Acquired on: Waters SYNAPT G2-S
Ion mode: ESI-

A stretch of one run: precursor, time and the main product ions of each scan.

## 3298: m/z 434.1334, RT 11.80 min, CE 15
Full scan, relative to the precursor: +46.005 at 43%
mz=136.9734 i=20
mz=178.9673 i=19
mz=194.9601 i=35
mz=255.0496 i=31
mz=297.0432 i=30
mz=313.0370 i=27
mz=315.0538 i=18
mz=415.1191 i=20
mz=417.1197 i=23
mz=434.1322 i=100

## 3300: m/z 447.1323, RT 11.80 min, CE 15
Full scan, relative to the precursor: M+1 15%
mz=128.1633 i=10
mz=134.9953 i=3
mz=149.0008 i=8
mz=218.1410 i=3
mz=235.8184 i=3
mz=267.8451 i=4
mz=267.8845 i=3
mz=431.1519 i=6
mz=433.1308 i=13
mz=447.1326 i=100

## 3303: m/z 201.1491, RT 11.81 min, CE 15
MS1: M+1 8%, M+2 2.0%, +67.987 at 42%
mz=70.3132 i=100
mz=155.1443 i=100
mz=172.1399 i=80
mz=179.6372 i=87

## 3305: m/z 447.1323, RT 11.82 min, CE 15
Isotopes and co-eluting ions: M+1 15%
mz=78.9590 i=2
mz=149.0011 i=9
mz=205.1615 i=4
mz=313.0376 i=2
mz=417.1213 i=1
mz=431.1030 i=6
mz=431.1526 i=2
mz=432.1113 i=2
mz=433.1318 i=7
mz=447.1329 i=100

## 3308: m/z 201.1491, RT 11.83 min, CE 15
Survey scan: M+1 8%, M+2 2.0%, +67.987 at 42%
mz=100.7449 i=62
mz=120.4363 i=21
mz=201.1476 i=100

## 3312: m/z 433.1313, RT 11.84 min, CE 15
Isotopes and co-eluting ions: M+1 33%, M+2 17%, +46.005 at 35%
mz=194.9609 i=18
mz=237.0409 i=12
mz=255.0500 i=11
mz=295.0293 i=8
mz=297.0410 i=11
mz=313.0367 i=20
mz=314.0391 i=7
mz=315.0525 i=10
mz=415.1220 i=17
mz=433.1309 i=100

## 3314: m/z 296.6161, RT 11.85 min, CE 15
mz=96.9610 i=100
mz=106.9807 i=37
mz=118.9621 i=23
mz=143.0145 i=25
mz=168.8655 i=23
mz=215.1671 i=26
mz=220.9830 i=27
mz=229.1810 i=81
mz=230.1850 i=45
mz=271.0858 i=34

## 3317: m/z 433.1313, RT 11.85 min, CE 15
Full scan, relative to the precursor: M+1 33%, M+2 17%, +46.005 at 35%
mz=194.9614 i=12
mz=237.0408 i=12
mz=255.0519 i=19
mz=295.0279 i=7
mz=297.0425 i=10
mz=313.0389 i=22
mz=315.0547 i=12
mz=415.1195 i=12
mz=416.1232 i=9
mz=433.1312 i=100

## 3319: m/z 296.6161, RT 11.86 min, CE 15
mz=79.9585 i=43
mz=92.9975 i=46
mz=96.9608 i=100
mz=118.9945 i=22
mz=120.9421 i=18
mz=124.0081 i=22
mz=177.0737 i=20
mz=230.1840 i=27
mz=253.2542 i=28
mz=281.2119 i=45

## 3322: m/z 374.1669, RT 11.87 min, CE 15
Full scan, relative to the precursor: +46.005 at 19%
mz=160.8577 i=8
mz=161.0417 i=19
mz=175.0583 i=16
mz=177.0739 i=100
mz=178.0762 i=27
mz=179.0527 i=9
mz=232.1096 i=17
mz=237.0412 i=8
mz=253.0714 i=29
mz=271.2298 i=9

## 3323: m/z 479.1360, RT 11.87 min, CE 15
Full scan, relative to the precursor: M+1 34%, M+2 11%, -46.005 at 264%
mz=237.0397 i=6
mz=255.0528 i=16
mz=255.2326 i=49
mz=286.2906 i=7
mz=313.0399 i=17
mz=315.0329 i=6
mz=391.2297 i=7
mz=433.1317 i=100
mz=434.1325 i=34
mz=435.1362 i=7

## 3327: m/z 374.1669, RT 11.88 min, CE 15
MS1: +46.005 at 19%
mz=118.9629 i=17
mz=161.0426 i=11
mz=175.0586 i=20
mz=177.0741 i=100
mz=178.0769 i=24
mz=195.0846 i=11
mz=232.1093 i=23
mz=253.0710 i=30
mz=355.1535 i=13
mz=374.1654 i=9

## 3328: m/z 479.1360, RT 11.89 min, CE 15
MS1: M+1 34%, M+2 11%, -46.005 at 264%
mz=92.9937 i=8
mz=152.9935 i=11
mz=190.0120 i=6
mz=255.2323 i=48
mz=256.2349 i=6
mz=283.9688 i=6
mz=364.1664 i=6
mz=433.1287 i=100
mz=434.1343 i=36
mz=435.1321 i=34

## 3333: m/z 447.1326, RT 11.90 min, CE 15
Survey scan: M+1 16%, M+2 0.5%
mz=78.9582 i=2
mz=149.0010 i=8
mz=179.0109 i=2
mz=205.1606 i=1
mz=329.0694 i=2
mz=417.1228 i=1
mz=431.1047 i=3
mz=432.1534 i=3
mz=433.1317 i=8
mz=447.1330 i=100

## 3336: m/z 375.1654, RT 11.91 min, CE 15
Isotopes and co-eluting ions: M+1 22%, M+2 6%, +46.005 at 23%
mz=175.0569 i=34
mz=176.0578 i=33
mz=177.0748 i=100
mz=178.0760 i=80
mz=178.0807 i=27
mz=179.0708 i=55
mz=196.0860 i=16
mz=253.0739 i=31
mz=255.0704 i=38
mz=264.0979 i=19

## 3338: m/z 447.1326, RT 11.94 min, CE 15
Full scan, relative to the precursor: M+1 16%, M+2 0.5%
mz=149.0005 i=11
mz=179.0119 i=3
mz=255.0511 i=5
mz=313.0380 i=4
mz=315.0517 i=3
mz=415.1248 i=4
mz=431.1542 i=11
mz=432.1537 i=7
mz=433.1310 i=30
mz=447.1322 i=100

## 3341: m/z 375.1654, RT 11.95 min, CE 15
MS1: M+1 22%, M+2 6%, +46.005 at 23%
mz=118.9626 i=22
mz=161.0427 i=30
mz=175.0583 i=27
mz=177.0733 i=100
mz=178.0752 i=76
mz=179.0541 i=24
mz=179.0816 i=19
mz=254.0758 i=23
mz=255.0681 i=20
mz=375.1682 i=18

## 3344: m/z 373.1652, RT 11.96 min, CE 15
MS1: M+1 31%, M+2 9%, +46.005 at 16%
mz=161.0430 i=11
mz=175.0583 i=22
mz=177.0743 i=100
mz=178.0751 i=14
mz=179.0711 i=7
mz=195.0851 i=7
mz=253.0722 i=27
mz=254.0742 i=8
mz=355.1556 i=9
mz=373.1653 i=15

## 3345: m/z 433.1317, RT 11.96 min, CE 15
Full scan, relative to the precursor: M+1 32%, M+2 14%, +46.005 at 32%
mz=134.9575 i=4
mz=194.9606 i=10
mz=237.0404 i=8
mz=255.0513 i=19
mz=297.0428 i=10
mz=313.0368 i=16
mz=315.0550 i=7
mz=415.1195 i=15
mz=416.1216 i=7
mz=433.1315 i=100

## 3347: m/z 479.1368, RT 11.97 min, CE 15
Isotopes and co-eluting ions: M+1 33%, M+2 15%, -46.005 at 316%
mz=152.9971 i=13
mz=253.2202 i=11
mz=255.0526 i=10
mz=255.2310 i=25
mz=314.0390 i=8
mz=415.1216 i=12
mz=433.1311 i=100
mz=434.1345 i=38
mz=435.1286 i=14
mz=436.1311 i=10

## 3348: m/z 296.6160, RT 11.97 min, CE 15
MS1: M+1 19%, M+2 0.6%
mz=73.0294 i=17
mz=96.9615 i=100
mz=98.9642 i=23
mz=158.0365 i=14
mz=178.0086 i=16
mz=183.0107 i=16
mz=183.9889 i=14
mz=199.0383 i=16
mz=223.2067 i=30
mz=229.1748 i=16

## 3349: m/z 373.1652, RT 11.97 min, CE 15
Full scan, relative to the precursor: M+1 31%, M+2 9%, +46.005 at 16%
mz=118.9629 i=9
mz=161.0431 i=12
mz=175.0572 i=13
mz=177.0740 i=100
mz=178.0761 i=17
mz=179.0529 i=7
mz=253.0714 i=24
mz=254.0738 i=7
mz=355.1546 i=13
mz=373.1660 i=12

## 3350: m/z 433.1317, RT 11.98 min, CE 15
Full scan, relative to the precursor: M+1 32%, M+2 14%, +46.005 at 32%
mz=194.9608 i=17
mz=237.0399 i=8
mz=255.0505 i=18
mz=297.0079 i=4
mz=297.0431 i=9
mz=313.0375 i=15
mz=315.0537 i=5
mz=415.1184 i=15
mz=416.1230 i=5
mz=433.1313 i=100

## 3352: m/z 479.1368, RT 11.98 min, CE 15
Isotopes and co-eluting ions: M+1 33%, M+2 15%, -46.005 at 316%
mz=253.2160 i=8
mz=255.0523 i=11
mz=255.2320 i=38
mz=283.2672 i=13
mz=313.0382 i=20
mz=415.1230 i=9
mz=433.1308 i=100
mz=434.1334 i=55
mz=435.1292 i=11
mz=436.1358 i=8

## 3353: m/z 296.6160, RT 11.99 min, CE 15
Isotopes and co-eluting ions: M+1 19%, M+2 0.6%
mz=79.9574 i=28
mz=96.9605 i=100
mz=106.9812 i=32
mz=115.0390 i=33
mz=124.0051 i=58
mz=130.0096 i=24
mz=183.1738 i=35
mz=185.0498 i=36
mz=218.9975 i=22
mz=229.1854 i=41

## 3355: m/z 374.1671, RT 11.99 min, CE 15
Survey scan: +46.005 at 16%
mz=134.9947 i=9
mz=161.0422 i=10
mz=175.0590 i=17
mz=177.0740 i=100
mz=178.0768 i=23
mz=179.0526 i=9
mz=179.0710 i=11
mz=195.0839 i=9
mz=253.0717 i=23
mz=254.0720 i=11

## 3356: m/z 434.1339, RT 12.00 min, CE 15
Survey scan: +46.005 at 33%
mz=194.9601 i=23
mz=237.0400 i=19
mz=255.0508 i=29
mz=297.0440 i=19
mz=313.0393 i=22
mz=314.0397 i=33
mz=315.0539 i=22
mz=415.1200 i=24
mz=416.1206 i=18
mz=434.1330 i=100

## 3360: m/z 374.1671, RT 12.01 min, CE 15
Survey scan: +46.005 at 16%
mz=118.9629 i=10
mz=134.9946 i=12
mz=161.0425 i=14
mz=175.0589 i=20
mz=177.0740 i=100
mz=178.0758 i=25
mz=195.0832 i=9
mz=253.0716 i=31
mz=254.0740 i=12
mz=355.1534 i=8

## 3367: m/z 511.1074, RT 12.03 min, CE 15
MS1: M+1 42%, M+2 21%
mz=152.9977 i=9
mz=254.9258 i=11
mz=281.2473 i=7
mz=282.2508 i=19
mz=493.0989 i=100
mz=494.0928 i=20
mz=494.1032 i=33
mz=495.0960 i=10
mz=495.1088 i=7
mz=496.0976 i=6

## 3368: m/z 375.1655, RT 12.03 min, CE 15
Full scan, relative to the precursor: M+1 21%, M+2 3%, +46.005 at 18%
mz=118.9629 i=24
mz=161.0431 i=20
mz=175.0579 i=19
mz=177.0735 i=100
mz=178.0737 i=28
mz=178.0776 i=56
mz=179.0695 i=31
mz=195.0855 i=19
mz=254.0715 i=19
mz=375.1631 i=20

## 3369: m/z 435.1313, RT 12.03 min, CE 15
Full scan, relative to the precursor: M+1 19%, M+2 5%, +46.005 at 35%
mz=152.9962 i=22
mz=194.9607 i=14
mz=195.9619 i=15
mz=257.0544 i=15
mz=297.0450 i=15
mz=314.0428 i=15
mz=316.0559 i=18
mz=416.1227 i=24
mz=417.1209 i=24
mz=435.1273 i=100

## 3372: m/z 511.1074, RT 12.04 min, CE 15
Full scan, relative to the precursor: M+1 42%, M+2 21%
mz=254.9271 i=13
mz=281.2463 i=11
mz=282.2522 i=13
mz=373.0032 i=8
mz=375.0216 i=8
mz=475.0876 i=6
mz=492.1182 i=6
mz=493.0975 i=100
mz=494.0990 i=47
mz=495.0948 i=19

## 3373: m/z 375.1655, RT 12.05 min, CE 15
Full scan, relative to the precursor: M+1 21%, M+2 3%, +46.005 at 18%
mz=120.9592 i=20
mz=161.0443 i=19
mz=175.0578 i=25
mz=177.0737 i=100
mz=178.0774 i=97
mz=179.0705 i=78
mz=254.0717 i=40
mz=255.0646 i=23
mz=255.0695 i=27
mz=356.1541 i=21

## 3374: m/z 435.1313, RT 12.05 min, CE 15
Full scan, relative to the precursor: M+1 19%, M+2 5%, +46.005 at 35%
mz=152.9976 i=16
mz=195.9622 i=12
mz=238.0419 i=11
mz=255.0513 i=12
mz=257.0496 i=16
mz=313.0381 i=13
mz=314.0385 i=27
mz=416.1225 i=43
mz=417.1178 i=22
mz=435.1308 i=100

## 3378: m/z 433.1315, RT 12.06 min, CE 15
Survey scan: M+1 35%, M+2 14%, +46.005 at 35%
mz=194.9609 i=12
mz=237.0412 i=11
mz=255.0509 i=17
mz=295.0268 i=6
mz=297.0434 i=9
mz=313.0385 i=20
mz=315.0555 i=12
mz=415.1199 i=15
mz=416.1203 i=7
mz=433.1317 i=100

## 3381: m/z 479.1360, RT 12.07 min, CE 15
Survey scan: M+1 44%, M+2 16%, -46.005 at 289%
mz=152.9940 i=4
mz=237.0385 i=6
mz=255.2323 i=18
mz=297.0394 i=6
mz=313.0386 i=7
mz=433.1318 i=100
mz=433.1562 i=4
mz=434.1331 i=27
mz=435.1308 i=12
mz=435.6532 i=4

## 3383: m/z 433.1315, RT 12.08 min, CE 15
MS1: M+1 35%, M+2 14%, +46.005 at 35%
mz=136.9741 i=7
mz=194.9615 i=14
mz=237.0414 i=19
mz=255.0504 i=18
mz=295.0269 i=10
mz=297.0432 i=12
mz=313.0390 i=25
mz=315.0544 i=10
mz=415.1215 i=17
mz=433.1303 i=100

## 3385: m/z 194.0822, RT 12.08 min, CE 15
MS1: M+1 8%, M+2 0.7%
mz=148.0499 i=3
mz=149.0592 i=13
mz=152.9969 i=5
mz=173.0437 i=8
mz=175.0565 i=5
mz=177.0708 i=6
mz=179.0514 i=12
mz=179.0599 i=6
mz=180.0615 i=6
mz=194.0818 i=100

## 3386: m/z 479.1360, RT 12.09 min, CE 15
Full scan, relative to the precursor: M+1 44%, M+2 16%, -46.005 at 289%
mz=152.9962 i=13
mz=255.2326 i=31
mz=313.0394 i=10
mz=417.1190 i=13
mz=433.1328 i=100
mz=433.1770 i=9
mz=434.1317 i=46
mz=434.1388 i=13
mz=435.0875 i=9
mz=435.1342 i=29

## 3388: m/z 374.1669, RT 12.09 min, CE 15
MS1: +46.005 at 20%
mz=134.9934 i=8
mz=161.0423 i=11
mz=175.0584 i=15
mz=177.0739 i=100
mz=178.0756 i=20
mz=179.0520 i=7
mz=195.0853 i=7
mz=253.0713 i=22
mz=254.0732 i=12
mz=355.1563 i=7

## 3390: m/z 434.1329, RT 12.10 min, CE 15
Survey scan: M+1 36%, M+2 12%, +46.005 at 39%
mz=152.9959 i=15
mz=194.9621 i=22
mz=237.0414 i=17
mz=255.0506 i=19
mz=313.0385 i=22
mz=314.0392 i=18
mz=315.0502 i=11
mz=415.1215 i=23
mz=417.1197 i=12
mz=434.1337 i=100

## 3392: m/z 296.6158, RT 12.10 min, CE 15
mz=96.9601 i=100
mz=172.0413 i=18
mz=213.0926 i=15
mz=219.1766 i=19
mz=220.9819 i=12
mz=222.9906 i=16
mz=227.2592 i=20
mz=229.1803 i=42
mz=253.2198 i=13
mz=287.0920 i=18

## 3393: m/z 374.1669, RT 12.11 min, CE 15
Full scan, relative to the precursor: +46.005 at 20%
mz=118.9626 i=8
mz=161.0429 i=10
mz=175.0589 i=15
mz=177.0741 i=100
mz=178.0766 i=18
mz=179.0539 i=9
mz=195.0846 i=9
mz=253.0711 i=21
mz=254.0747 i=10
mz=355.1545 i=6

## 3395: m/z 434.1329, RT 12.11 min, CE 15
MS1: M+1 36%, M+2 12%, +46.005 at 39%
mz=137.9722 i=10
mz=152.9956 i=17
mz=194.9614 i=19
mz=237.0390 i=14
mz=255.0498 i=24
mz=313.0369 i=28
mz=315.0519 i=14
mz=415.1204 i=12
mz=416.1198 i=14
mz=434.1331 i=100

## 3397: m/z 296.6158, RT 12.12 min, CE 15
mz=96.9596 i=100
mz=124.0075 i=17
mz=149.0091 i=23
mz=161.9962 i=18
mz=180.0411 i=15
mz=210.9536 i=21
mz=229.1814 i=55
mz=242.0160 i=22
mz=252.8789 i=15
mz=253.2515 i=42

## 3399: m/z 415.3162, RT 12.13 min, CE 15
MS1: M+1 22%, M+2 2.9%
mz=118.9640 i=11
mz=161.0421 i=11
mz=175.0602 i=14
mz=177.0738 i=64
mz=195.0861 i=13
mz=203.9005 i=6
mz=253.0731 i=20
mz=355.1481 i=6
mz=355.1549 i=18
mz=373.1648 i=100

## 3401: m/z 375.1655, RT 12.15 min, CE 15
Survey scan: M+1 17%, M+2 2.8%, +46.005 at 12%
mz=175.0583 i=27
mz=177.0738 i=100
mz=178.0767 i=62
mz=179.0794 i=14
mz=253.0721 i=22
mz=254.0748 i=32
mz=255.0689 i=29
mz=255.0755 i=13
mz=277.0281 i=11
mz=375.1653 i=21

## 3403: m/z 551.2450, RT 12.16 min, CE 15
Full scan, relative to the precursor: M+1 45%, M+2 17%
mz=253.0712 i=9
mz=297.0439 i=6
mz=313.0735 i=10
mz=415.1201 i=6
mz=431.1523 i=100
mz=432.1552 i=34
mz=433.1484 i=11
mz=433.1591 i=15
mz=505.0569 i=8
mz=535.2131 i=11

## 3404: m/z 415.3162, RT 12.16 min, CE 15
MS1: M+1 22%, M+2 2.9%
mz=161.0421 i=5
mz=175.0586 i=18
mz=177.0737 i=92
mz=195.0862 i=19
mz=221.0112 i=5
mz=237.0408 i=7
mz=253.0727 i=28
mz=355.1532 i=34
mz=355.2362 i=5
mz=373.1653 i=100

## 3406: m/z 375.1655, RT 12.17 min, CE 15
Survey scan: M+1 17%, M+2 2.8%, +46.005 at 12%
mz=134.9950 i=22
mz=161.0421 i=13
mz=177.0740 i=91
mz=177.0791 i=21
mz=178.0767 i=100
mz=179.0537 i=15
mz=179.0711 i=51
mz=253.0730 i=21
mz=254.0729 i=40
mz=375.1690 i=26

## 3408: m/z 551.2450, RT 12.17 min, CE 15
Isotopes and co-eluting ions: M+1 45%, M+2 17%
mz=253.0721 i=13
mz=297.0429 i=11
mz=311.0578 i=11
mz=313.0750 i=7
mz=415.1202 i=7
mz=431.1523 i=100
mz=432.1550 i=44
mz=433.1509 i=15
mz=535.2125 i=14
mz=536.2200 i=8

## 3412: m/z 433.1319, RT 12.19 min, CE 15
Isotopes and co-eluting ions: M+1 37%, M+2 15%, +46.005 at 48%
mz=194.9587 i=11
mz=237.0410 i=12
mz=255.0506 i=11
mz=295.0287 i=6
mz=297.0428 i=12
mz=313.0380 i=11
mz=315.0527 i=6
mz=415.1197 i=12
mz=416.1215 i=7
mz=433.1310 i=100

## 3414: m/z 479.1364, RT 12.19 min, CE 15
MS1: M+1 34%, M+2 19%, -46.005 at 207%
mz=237.0417 i=22
mz=255.2327 i=32
mz=256.2380 i=13
mz=281.2485 i=13
mz=282.2491 i=13
mz=284.2670 i=12
mz=315.0556 i=19
mz=433.1315 i=100
mz=434.1273 i=15
mz=434.1353 i=34

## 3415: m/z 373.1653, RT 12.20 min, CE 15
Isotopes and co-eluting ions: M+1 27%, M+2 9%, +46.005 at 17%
mz=118.9627 i=11
mz=161.0434 i=13
mz=175.0585 i=15
mz=177.0745 i=100
mz=178.0760 i=18
mz=179.0535 i=8
mz=195.0844 i=10
mz=253.0723 i=27
mz=254.0741 i=8
mz=373.1648 i=20

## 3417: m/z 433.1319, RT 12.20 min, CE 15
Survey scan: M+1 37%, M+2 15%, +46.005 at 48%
mz=194.9606 i=13
mz=237.0415 i=11
mz=255.0511 i=16
mz=295.0272 i=6
mz=297.0068 i=8
mz=297.0442 i=9
mz=313.0385 i=19
mz=415.1213 i=13
mz=416.1237 i=8
mz=433.1314 i=100

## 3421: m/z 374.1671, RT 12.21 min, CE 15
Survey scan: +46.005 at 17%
mz=161.0432 i=9
mz=175.0587 i=19
mz=177.0743 i=100
mz=178.0767 i=21
mz=179.0536 i=11
mz=179.0725 i=7
mz=195.0860 i=9
mz=253.0724 i=30
mz=355.1558 i=8
mz=374.1672 i=11

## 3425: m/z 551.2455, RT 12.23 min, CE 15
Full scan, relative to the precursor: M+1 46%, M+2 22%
mz=194.9968 i=6
mz=253.0717 i=11
mz=253.0765 i=5
mz=313.0763 i=7
mz=431.1534 i=100
mz=432.1546 i=37
mz=433.1455 i=7
mz=433.1554 i=15
mz=535.2136 i=17
mz=536.2142 i=5

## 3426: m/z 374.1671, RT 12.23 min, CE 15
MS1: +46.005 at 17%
mz=134.9947 i=9
mz=161.0433 i=15
mz=175.0583 i=18
mz=177.0744 i=100
mz=178.0766 i=23
mz=179.0541 i=14
mz=195.0846 i=8
mz=253.0723 i=33
mz=254.0732 i=8
mz=374.1658 i=9

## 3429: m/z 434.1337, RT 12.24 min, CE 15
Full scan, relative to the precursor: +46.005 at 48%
mz=152.9957 i=14
mz=194.9612 i=16
mz=196.9771 i=9
mz=237.0409 i=16
mz=255.0499 i=21
mz=257.0459 i=10
mz=313.0391 i=30
mz=315.0533 i=22
mz=415.1209 i=20
mz=434.1331 i=100

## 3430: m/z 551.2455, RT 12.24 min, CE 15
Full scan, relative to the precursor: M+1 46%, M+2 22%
mz=253.0731 i=9
mz=254.0742 i=4
mz=297.0450 i=5
mz=311.0622 i=6
mz=415.1183 i=6
mz=417.1225 i=5
mz=431.1522 i=100
mz=432.1548 i=41
mz=433.1482 i=19
mz=535.2122 i=10

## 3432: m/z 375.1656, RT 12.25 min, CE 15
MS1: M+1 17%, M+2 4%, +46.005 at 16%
mz=161.0426 i=14
mz=162.0459 i=22
mz=175.0589 i=28
mz=176.0606 i=29
mz=177.0740 i=100
mz=178.0774 i=68
mz=179.0708 i=28
mz=179.0788 i=22
mz=254.0755 i=24
mz=375.1623 i=26

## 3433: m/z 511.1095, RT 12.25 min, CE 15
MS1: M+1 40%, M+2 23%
mz=152.9982 i=3
mz=254.9269 i=14
mz=281.2512 i=6
mz=282.2516 i=19
mz=373.0019 i=4
mz=375.0219 i=3
mz=493.0987 i=100
mz=494.1003 i=43
mz=495.0995 i=25
mz=496.0871 i=3

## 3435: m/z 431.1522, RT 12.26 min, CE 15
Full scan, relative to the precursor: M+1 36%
mz=194.9608 i=56
mz=237.0403 i=51
mz=253.0721 i=23
mz=255.0508 i=72
mz=297.0072 i=25
mz=297.0428 i=46
mz=313.0384 i=79
mz=315.0540 i=28
mz=415.1223 i=100
mz=431.1517 i=64

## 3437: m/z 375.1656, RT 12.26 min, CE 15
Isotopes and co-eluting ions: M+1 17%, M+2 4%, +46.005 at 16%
mz=175.0584 i=20
mz=176.0622 i=15
mz=177.0736 i=100
mz=178.0756 i=85
mz=179.0732 i=38
mz=180.0569 i=16
mz=254.0731 i=24
mz=255.0669 i=12
mz=308.1232 i=26
mz=375.1708 i=17

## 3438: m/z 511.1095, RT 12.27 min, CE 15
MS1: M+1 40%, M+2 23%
mz=254.9267 i=13
mz=256.9312 i=5
mz=256.9402 i=6
mz=281.2476 i=12
mz=282.2509 i=18
mz=373.0069 i=6
mz=493.0987 i=100
mz=494.0973 i=40
mz=495.0924 i=15
mz=496.0969 i=5

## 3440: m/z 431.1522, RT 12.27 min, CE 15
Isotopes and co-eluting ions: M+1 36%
mz=150.9896 i=30
mz=194.9609 i=66
mz=237.0414 i=74
mz=255.0507 i=75
mz=297.0439 i=32
mz=313.0375 i=96
mz=315.0535 i=60
mz=415.1212 i=66
mz=416.1221 i=33
mz=431.1536 i=100

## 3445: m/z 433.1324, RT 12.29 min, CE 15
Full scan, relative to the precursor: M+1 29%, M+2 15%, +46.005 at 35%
mz=194.9606 i=20
mz=237.0416 i=8
mz=255.0501 i=15
mz=297.0446 i=13
mz=313.0383 i=21
mz=315.0542 i=8
mz=415.1220 i=20
mz=416.1217 i=8
mz=417.1205 i=7
mz=433.1319 i=100

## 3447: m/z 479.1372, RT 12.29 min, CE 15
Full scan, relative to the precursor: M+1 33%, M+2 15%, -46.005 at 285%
mz=152.9958 i=10
mz=255.0507 i=10
mz=255.2335 i=26
mz=282.2495 i=7
mz=283.2639 i=9
mz=415.1200 i=11
mz=416.1196 i=8
mz=433.1308 i=100
mz=434.1344 i=29
mz=435.1327 i=18

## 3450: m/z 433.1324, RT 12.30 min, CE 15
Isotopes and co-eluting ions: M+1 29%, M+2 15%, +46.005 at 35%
mz=194.9608 i=11
mz=237.0411 i=11
mz=255.0510 i=19
mz=297.0429 i=6
mz=313.0379 i=21
mz=315.0544 i=10
mz=415.1211 i=13
mz=416.1218 i=7
mz=417.1207 i=5
mz=433.1315 i=100

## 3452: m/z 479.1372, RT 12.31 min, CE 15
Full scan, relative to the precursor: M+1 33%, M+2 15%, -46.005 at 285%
mz=152.9978 i=10
mz=255.0508 i=21
mz=255.2302 i=22
mz=313.0390 i=20
mz=415.1227 i=26
mz=416.1215 i=11
mz=433.1313 i=100
mz=434.1347 i=60
mz=435.1301 i=32
mz=436.1304 i=11

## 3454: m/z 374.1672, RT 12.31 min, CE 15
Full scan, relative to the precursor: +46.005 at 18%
mz=118.9629 i=9
mz=161.0423 i=15
mz=175.0579 i=19
mz=177.0743 i=100
mz=178.0764 i=21
mz=179.0532 i=10
mz=179.0711 i=10
mz=253.0709 i=24
mz=254.0727 i=8
mz=374.1677 i=10

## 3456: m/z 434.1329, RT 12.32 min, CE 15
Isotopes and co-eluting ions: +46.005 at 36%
mz=152.9957 i=23
mz=194.9611 i=34
mz=195.9596 i=18
mz=237.0391 i=31
mz=255.0504 i=23
mz=313.0373 i=32
mz=314.0404 i=20
mz=315.0520 i=22
mz=416.1244 i=20
mz=434.1348 i=100

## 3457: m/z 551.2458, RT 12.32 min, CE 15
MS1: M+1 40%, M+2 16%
mz=194.9975 i=10
mz=253.0717 i=18
mz=311.0587 i=10
mz=313.0720 i=6
mz=415.1219 i=6
mz=431.1517 i=100
mz=432.1538 i=44
mz=433.1532 i=25
mz=535.2136 i=7
mz=536.2145 i=9

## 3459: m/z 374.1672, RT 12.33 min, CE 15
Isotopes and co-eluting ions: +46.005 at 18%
mz=118.9625 i=10
mz=161.0423 i=11
mz=175.0591 i=18
mz=177.0739 i=100
mz=178.0772 i=17
mz=195.0842 i=8
mz=237.0398 i=11
mz=253.0716 i=36
mz=254.0733 i=9
mz=355.1554 i=11

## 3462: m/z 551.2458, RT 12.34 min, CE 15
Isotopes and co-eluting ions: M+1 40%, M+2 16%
mz=253.0713 i=14
mz=311.0598 i=10
mz=313.0743 i=11
mz=415.1195 i=5
mz=431.1521 i=100
mz=432.1535 i=42
mz=433.1534 i=16
mz=505.0587 i=4
mz=535.2119 i=7
mz=536.2164 i=7

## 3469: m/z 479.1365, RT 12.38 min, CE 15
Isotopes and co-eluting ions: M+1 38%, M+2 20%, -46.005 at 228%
mz=237.0419 i=14
mz=238.0452 i=8
mz=255.2311 i=15
mz=255.2375 i=11
mz=283.2627 i=9
mz=298.0089 i=8
mz=315.0529 i=10
mz=317.0508 i=10
mz=433.1302 i=100
mz=434.1323 i=52

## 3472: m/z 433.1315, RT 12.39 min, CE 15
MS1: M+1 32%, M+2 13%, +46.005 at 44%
mz=194.9608 i=13
mz=237.0405 i=10
mz=255.0512 i=16
mz=313.0387 i=18
mz=314.0380 i=6
mz=315.0464 i=5
mz=315.0536 i=8
mz=415.1215 i=14
mz=416.1230 i=6
mz=433.1317 i=100

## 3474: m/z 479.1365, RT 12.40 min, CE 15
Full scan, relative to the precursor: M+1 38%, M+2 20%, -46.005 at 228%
mz=152.9974 i=10
mz=237.0422 i=11
mz=255.0527 i=17
mz=255.2337 i=49
mz=313.0374 i=11
mz=323.3905 i=7
mz=433.1327 i=100
mz=434.1311 i=23
mz=435.1189 i=8
mz=435.1273 i=22

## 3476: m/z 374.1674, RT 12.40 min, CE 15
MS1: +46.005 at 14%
mz=118.9625 i=9
mz=161.0426 i=15
mz=175.0586 i=12
mz=177.0741 i=100
mz=178.0768 i=25
mz=179.0540 i=10
mz=195.0852 i=8
mz=253.0711 i=22
mz=254.0727 i=10
mz=374.1678 i=9

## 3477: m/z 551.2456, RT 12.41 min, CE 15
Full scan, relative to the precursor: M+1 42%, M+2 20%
mz=253.0732 i=12
mz=297.0424 i=5
mz=311.0581 i=4
mz=313.0756 i=9
mz=415.1228 i=6
mz=431.1521 i=100
mz=432.1536 i=39
mz=433.1511 i=19
mz=535.2139 i=11
mz=536.2183 i=7

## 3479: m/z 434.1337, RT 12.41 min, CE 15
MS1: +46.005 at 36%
mz=152.9955 i=20
mz=194.9607 i=21
mz=195.9607 i=14
mz=255.0488 i=33
mz=313.0385 i=16
mz=314.0409 i=17
mz=315.0566 i=18
mz=415.1212 i=27
mz=416.1239 i=16
mz=434.1336 i=100

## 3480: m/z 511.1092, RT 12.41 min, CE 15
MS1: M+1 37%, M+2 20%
mz=254.9268 i=11
mz=281.2494 i=5
mz=282.2506 i=7
mz=373.0045 i=5
mz=375.0007 i=6
mz=493.0975 i=100
mz=494.0994 i=49
mz=495.0970 i=19
mz=496.1050 i=4
mz=511.1035 i=3

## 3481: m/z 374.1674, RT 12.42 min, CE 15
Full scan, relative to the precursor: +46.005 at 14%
mz=118.9630 i=9
mz=134.9941 i=9
mz=161.0426 i=15
mz=175.0586 i=19
mz=177.0740 i=100
mz=178.0766 i=23
mz=195.0851 i=9
mz=253.0721 i=31
mz=254.0740 i=12
mz=374.1681 i=10

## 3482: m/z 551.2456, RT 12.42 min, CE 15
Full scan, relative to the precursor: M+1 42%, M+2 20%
mz=253.0721 i=10
mz=311.0610 i=6
mz=313.0748 i=7
mz=314.0754 i=6
mz=415.1198 i=7
mz=431.1518 i=100
mz=432.1543 i=31
mz=433.1512 i=20
mz=535.2155 i=14
mz=536.2172 i=6

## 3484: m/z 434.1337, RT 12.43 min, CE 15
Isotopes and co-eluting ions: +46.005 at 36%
mz=134.9578 i=10
mz=152.9961 i=19
mz=194.9610 i=20
mz=237.0405 i=12
mz=255.0495 i=30
mz=297.0425 i=11
mz=313.0398 i=28
mz=315.0565 i=11
mz=415.1160 i=15
mz=434.1321 i=100

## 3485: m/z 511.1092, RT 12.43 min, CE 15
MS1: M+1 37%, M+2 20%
mz=254.9279 i=12
mz=281.2488 i=10
mz=282.2557 i=7
mz=373.0041 i=6
mz=391.0129 i=6
mz=493.0984 i=100
mz=494.1002 i=49
mz=495.0923 i=20
mz=495.1073 i=8
mz=496.0973 i=6

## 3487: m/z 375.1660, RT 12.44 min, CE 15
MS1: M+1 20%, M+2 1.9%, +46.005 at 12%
mz=175.0582 i=26
mz=177.0739 i=100
mz=178.0764 i=92
mz=179.0708 i=30
mz=179.0782 i=20
mz=253.0716 i=17
mz=254.0746 i=39
mz=255.0716 i=17
mz=356.1582 i=19
mz=375.1632 i=16

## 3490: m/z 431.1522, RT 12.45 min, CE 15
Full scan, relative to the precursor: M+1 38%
mz=159.8918 i=13
mz=178.9675 i=8
mz=192.9847 i=8
mz=194.9973 i=12
mz=237.0406 i=15
mz=253.0714 i=36
mz=254.0732 i=7
mz=311.0582 i=18
mz=415.1244 i=7
mz=431.1524 i=100

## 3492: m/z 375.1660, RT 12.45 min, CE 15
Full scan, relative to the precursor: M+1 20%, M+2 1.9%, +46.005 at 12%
mz=118.9628 i=10
mz=161.0431 i=18
mz=162.0448 i=14
mz=175.0602 i=22
mz=177.0741 i=95
mz=178.0758 i=100
mz=179.0710 i=46
mz=254.0726 i=28
mz=255.0674 i=11
mz=255.0749 i=11

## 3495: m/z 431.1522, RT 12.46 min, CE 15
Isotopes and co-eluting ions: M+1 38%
mz=134.9928 i=12
mz=149.0105 i=8
mz=194.9962 i=19
mz=253.0711 i=22
mz=255.0522 i=9
mz=309.0473 i=8
mz=311.0602 i=16
mz=414.1878 i=10
mz=415.1179 i=11
mz=431.1514 i=100

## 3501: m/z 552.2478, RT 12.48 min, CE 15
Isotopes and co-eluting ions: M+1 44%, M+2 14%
mz=253.0712 i=11
mz=311.0607 i=9
mz=313.0740 i=8
mz=415.1212 i=8
mz=431.1521 i=100
mz=432.1545 i=63
mz=433.1485 i=20
mz=433.1589 i=17
mz=535.2126 i=11
mz=536.2173 i=14

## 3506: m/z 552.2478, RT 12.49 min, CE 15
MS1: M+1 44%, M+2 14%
mz=253.0716 i=16
mz=311.0598 i=12
mz=313.0733 i=8
mz=327.2328 i=13
mz=431.1523 i=100
mz=432.1548 i=99
mz=433.1527 i=43
mz=434.1544 i=15
mz=491.1202 i=9
mz=536.2203 i=8

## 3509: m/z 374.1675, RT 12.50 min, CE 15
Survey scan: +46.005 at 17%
mz=118.9628 i=11
mz=161.0428 i=12
mz=175.0589 i=15
mz=177.0742 i=100
mz=178.0766 i=20
mz=179.0531 i=9
mz=179.0708 i=8
mz=253.0717 i=26
mz=254.0729 i=12
mz=374.1687 i=7

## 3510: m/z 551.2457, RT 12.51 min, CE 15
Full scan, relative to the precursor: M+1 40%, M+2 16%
mz=253.0705 i=12
mz=311.0591 i=7
mz=312.0601 i=4
mz=313.0741 i=6
mz=415.1184 i=6
mz=431.1519 i=100
mz=432.1536 i=46
mz=433.1511 i=14
mz=535.2114 i=11
mz=536.2145 i=8

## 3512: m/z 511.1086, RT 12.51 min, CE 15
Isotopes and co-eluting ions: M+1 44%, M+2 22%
mz=254.9270 i=7
mz=255.9328 i=4
mz=282.2522 i=7
mz=373.0059 i=4
mz=374.0058 i=4
mz=375.0175 i=4
mz=493.0963 i=100
mz=494.0994 i=41
mz=495.0973 i=20
mz=496.1017 i=7

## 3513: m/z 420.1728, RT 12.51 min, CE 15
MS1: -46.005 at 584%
mz=175.0580 i=17
mz=177.0741 i=100
mz=178.0763 i=19
mz=195.0842 i=13
mz=253.0727 i=29
mz=254.0730 i=16
mz=355.1538 i=22
mz=373.1662 i=88
mz=374.1678 i=62
mz=375.1639 i=16

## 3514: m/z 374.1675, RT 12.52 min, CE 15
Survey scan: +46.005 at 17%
mz=118.9630 i=10
mz=161.0423 i=11
mz=175.0584 i=16
mz=177.0743 i=100
mz=178.0761 i=24
mz=179.0530 i=9
mz=195.0854 i=10
mz=253.0726 i=23
mz=254.0731 i=9
mz=374.1674 i=9

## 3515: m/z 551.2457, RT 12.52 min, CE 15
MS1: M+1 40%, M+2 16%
mz=253.0717 i=15
mz=297.0427 i=6
mz=311.0576 i=8
mz=313.0735 i=10
mz=415.1194 i=6
mz=431.1521 i=100
mz=432.1540 i=44
mz=433.1520 i=17
mz=535.2155 i=14
mz=536.2161 i=6

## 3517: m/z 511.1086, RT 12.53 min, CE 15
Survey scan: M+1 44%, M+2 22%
mz=254.9276 i=9
mz=282.2503 i=5
mz=357.0107 i=4
mz=373.0039 i=6
mz=375.0202 i=6
mz=391.0167 i=5
mz=493.0980 i=100
mz=494.0985 i=52
mz=495.0969 i=31
mz=511.1089 i=5

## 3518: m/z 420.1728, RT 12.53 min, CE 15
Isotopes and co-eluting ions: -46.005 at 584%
mz=161.0436 i=16
mz=177.0740 i=100
mz=178.0754 i=32
mz=253.0731 i=19
mz=355.1555 i=19
mz=356.1598 i=18
mz=373.1652 i=60
mz=374.1670 i=44
mz=375.1610 i=18
mz=375.1691 i=20

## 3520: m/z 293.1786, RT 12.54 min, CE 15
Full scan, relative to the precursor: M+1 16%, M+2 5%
mz=79.9571 i=3
mz=80.9659 i=1
mz=96.9600 i=4
mz=97.0243 i=1
mz=124.0083 i=1
mz=165.1276 i=1
mz=243.1189 i=2
mz=273.7655 i=2
mz=276.9919 i=1
mz=293.1782 i=100

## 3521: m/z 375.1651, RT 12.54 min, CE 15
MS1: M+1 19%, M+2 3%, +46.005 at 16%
mz=161.0435 i=22
mz=162.0438 i=14
mz=175.0577 i=15
mz=177.0741 i=100
mz=178.0760 i=55
mz=179.0705 i=30
mz=254.0729 i=45
mz=255.0698 i=33
mz=357.1577 i=15
mz=375.1642 i=26

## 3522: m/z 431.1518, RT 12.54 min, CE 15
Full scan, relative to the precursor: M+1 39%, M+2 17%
mz=160.9003 i=8
mz=194.9966 i=17
mz=237.0419 i=7
mz=244.0591 i=11
mz=253.0711 i=20
mz=254.0692 i=9
mz=297.0470 i=11
mz=311.0573 i=24
mz=313.0748 i=17
mz=431.1516 i=100

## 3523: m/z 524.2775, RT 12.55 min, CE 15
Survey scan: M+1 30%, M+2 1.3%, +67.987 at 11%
mz=152.9960 i=100
mz=171.0069 i=7
mz=196.0385 i=11
mz=283.2434 i=11
mz=283.2633 i=16
mz=327.2299 i=6
mz=391.2295 i=10
mz=437.2667 i=53
mz=438.2711 i=10
mz=524.2726 i=29

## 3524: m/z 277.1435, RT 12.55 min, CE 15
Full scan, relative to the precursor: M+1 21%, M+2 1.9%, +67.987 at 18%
mz=96.9619 i=100
mz=116.9957 i=26
mz=156.0494 i=92
mz=176.9951 i=35
mz=180.0435 i=48
mz=189.0902 i=44
mz=199.1138 i=44
mz=207.1747 i=48
mz=253.1536 i=24

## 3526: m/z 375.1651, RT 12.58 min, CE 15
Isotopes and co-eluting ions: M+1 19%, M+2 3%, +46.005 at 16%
mz=175.0580 i=27
mz=176.0617 i=18
mz=177.0742 i=85
mz=178.0762 i=100
mz=179.0535 i=14
mz=179.0706 i=22
mz=179.0788 i=21
mz=254.0735 i=40
mz=255.0694 i=20
mz=375.1642 i=13

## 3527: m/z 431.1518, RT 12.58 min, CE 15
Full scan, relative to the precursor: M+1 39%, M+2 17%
mz=134.9933 i=14
mz=144.9058 i=7
mz=194.9974 i=8
mz=253.0711 i=22
mz=309.0421 i=6
mz=311.0576 i=11
mz=313.0734 i=18
mz=314.0743 i=7
mz=415.1172 i=9
mz=431.1522 i=100

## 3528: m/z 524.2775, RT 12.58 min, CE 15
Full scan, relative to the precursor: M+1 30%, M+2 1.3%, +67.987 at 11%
mz=78.9585 i=15
mz=152.9952 i=100
mz=223.1135 i=9
mz=327.2309 i=17
mz=329.2509 i=8
mz=391.2333 i=18
mz=437.2668 i=74
mz=438.2684 i=8
mz=438.2776 i=10
mz=524.2735 i=27

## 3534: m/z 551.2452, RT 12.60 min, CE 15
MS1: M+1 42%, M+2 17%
mz=253.0715 i=9
mz=311.0593 i=7
mz=313.0741 i=6
mz=415.1214 i=6
mz=431.1516 i=100
mz=432.1542 i=41
mz=433.1499 i=10
mz=433.1599 i=5
mz=535.2131 i=13
mz=536.2173 i=7

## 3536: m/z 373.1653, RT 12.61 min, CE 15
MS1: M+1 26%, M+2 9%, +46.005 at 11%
mz=118.9627 i=8
mz=134.9943 i=7
mz=161.0424 i=11
mz=175.0583 i=18
mz=177.0737 i=100
mz=178.0756 i=13
mz=195.0845 i=9
mz=253.0713 i=26
mz=355.1541 i=10
mz=373.1640 i=22

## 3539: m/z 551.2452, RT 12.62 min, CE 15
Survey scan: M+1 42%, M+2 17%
mz=253.0733 i=15
mz=311.0595 i=7
mz=313.0740 i=12
mz=314.0762 i=6
mz=415.1209 i=7
mz=431.1528 i=100
mz=432.1532 i=43
mz=433.1507 i=16
mz=535.2130 i=11
mz=536.2175 i=6

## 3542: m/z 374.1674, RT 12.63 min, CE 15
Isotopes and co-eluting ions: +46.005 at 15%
mz=118.9630 i=9
mz=134.9935 i=7
mz=161.0427 i=19
mz=175.0580 i=15
mz=177.0741 i=100
mz=178.0759 i=27
mz=179.0526 i=9
mz=253.0720 i=26
mz=254.0735 i=10
mz=355.1544 i=7

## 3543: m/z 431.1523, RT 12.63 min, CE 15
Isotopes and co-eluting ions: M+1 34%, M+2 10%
mz=134.9943 i=11
mz=194.9973 i=15
mz=237.0396 i=9
mz=253.0720 i=24
mz=297.0428 i=12
mz=311.0580 i=18
mz=312.0598 i=7
mz=313.0762 i=8
mz=415.1212 i=16
mz=431.1514 i=100

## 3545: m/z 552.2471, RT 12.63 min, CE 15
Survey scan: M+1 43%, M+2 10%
mz=253.0743 i=12
mz=311.0590 i=10
mz=312.0589 i=6
mz=313.0735 i=15
mz=431.1519 i=99
mz=432.1547 i=100
mz=433.1522 i=44
mz=434.1513 i=7
mz=535.2155 i=9
mz=536.2128 i=12

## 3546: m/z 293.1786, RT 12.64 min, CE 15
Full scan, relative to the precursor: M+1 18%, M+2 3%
mz=96.9602 i=4
mz=161.9123 i=2
mz=167.1406 i=1
mz=227.2031 i=2
mz=235.0601 i=3
mz=253.0076 i=2
mz=253.2177 i=2
mz=266.9864 i=2
mz=277.2168 i=2
mz=293.1784 i=100

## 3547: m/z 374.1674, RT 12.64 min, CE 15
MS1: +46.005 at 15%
mz=118.9628 i=10
mz=161.0426 i=12
mz=175.0586 i=17
mz=177.0742 i=100
mz=178.0770 i=23
mz=179.0536 i=11
mz=253.0719 i=27
mz=355.1552 i=10
mz=356.1569 i=8
mz=374.1675 i=11

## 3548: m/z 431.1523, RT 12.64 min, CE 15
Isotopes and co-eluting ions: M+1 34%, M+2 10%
mz=134.9949 i=7
mz=160.9006 i=14
mz=178.9657 i=8
mz=194.9975 i=11
mz=253.0709 i=28
mz=295.0271 i=7
mz=309.0421 i=8
mz=311.0599 i=15
mz=313.0739 i=13
mz=431.1517 i=100

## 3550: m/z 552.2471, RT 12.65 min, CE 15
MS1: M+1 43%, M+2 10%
mz=253.0727 i=15
mz=311.0589 i=6
mz=312.0612 i=6
mz=313.0735 i=11
mz=431.1521 i=100
mz=432.1546 i=74
mz=433.1518 i=36
mz=434.1503 i=10
mz=535.2157 i=17
mz=536.2161 i=10
